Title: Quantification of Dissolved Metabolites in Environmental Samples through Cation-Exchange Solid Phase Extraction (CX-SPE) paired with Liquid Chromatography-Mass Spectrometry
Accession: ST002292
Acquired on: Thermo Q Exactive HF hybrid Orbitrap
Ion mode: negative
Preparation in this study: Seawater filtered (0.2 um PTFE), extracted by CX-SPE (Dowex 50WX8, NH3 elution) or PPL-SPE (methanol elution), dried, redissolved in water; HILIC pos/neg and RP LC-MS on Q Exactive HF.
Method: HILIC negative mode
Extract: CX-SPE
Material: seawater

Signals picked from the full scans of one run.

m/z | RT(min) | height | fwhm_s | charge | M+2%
133.051 | 0.93 | 9.5e5 | 11 | 1 | 19
171.067 | 0.93 | 7.8e5 | 11 | - | -
131.036 | 0.93 | 7.7e5 | 13 | 1 | 28
157.051 | 0.93 | 7.1e5 | 13 | 1 | -
163.062 | 0.93 | 7.0e5 | 14 | 1 | -
147.067 | 0.93 | 7.0e5 | 7 | 1 | -
136.051 | 0.93 | 6.9e5 | 12 | 1 | -
118.040 | 0.93 | 6.7e5 | 14 | - | -
159.067 | 0.93 | 6.6e5 | 9 | 1 | -
148.051 | 0.93 | 6.6e5 | 12 | 1 | -
134.035 | 0.93 | 6.5e5 | 14 | - | -
68.013 | 0.93 | 6.2e5 | 7 | - | -
110.035 | 0.93 | 5.8e5 | 7 | - | -
123.056 | 0.93 | 5.7e5 | 14 | 1 | -
122.035 | 0.93 | 5.0e5 | 11 | - | -
186.078 | 0.93 | 5.0e5 | 14 | 1 | -
90.009 | 0.93 | 5.0e5 | 10 | - | -
150.067 | 0.93 | 4.7e5 | 14 | 1 | -
124.051 | 0.93 | 4.4e5 | 10 | - | -
146.072 | 0.93 | 4.1e5 | 12 | 1 | 13
144.056 | 0.93 | 4.0e5 | 11 | - | -
175.062 | 0.93 | 4.0e5 | 12 | - | -
114.935 | 0.93 | 3.9e5 | 60 | - | -
177.078 | 0.93 | 3.8e5 | 11 | - | -
135.067 | 0.93 | 3.6e5 | 7 | - | -
96.056 | 0.93 | 3.5e5 | 7 | - | -
108.056 | 0.93 | 3.4e5 | 8 | - | -
172.062 | 0.93 | 3.4e5 | 11 | - | -
111.055 | 0.93 | 3.4e5 | 7 | - | -
61.987 | 0.99 | 2.5e6 | 14 | - | -
96.976 | 0.99 | 3.7e5 | 10 | - | -
80.964 | 1.04 | 6.4e5 | 28 | - | -
96.976 | 1.10 | 3.7e5 | 13 | - | -
130.040 | 1.15 | 7.1e5 | 17 | - | -
159.067 | 1.15 | 4.8e5 | 17 | 1 | -
186.078 | 1.15 | 4.5e5 | 10 | 1 | -
106.040 | 1.16 | 1.6e7 | 10 | 1 | -
83.024 | 1.16 | 2.3e6 | 10 | 1 | -
82.040 | 1.16 | 1.5e6 | 9 | 1 | 8
92.024 | 1.16 | 1.2e6 | 9 | - | -
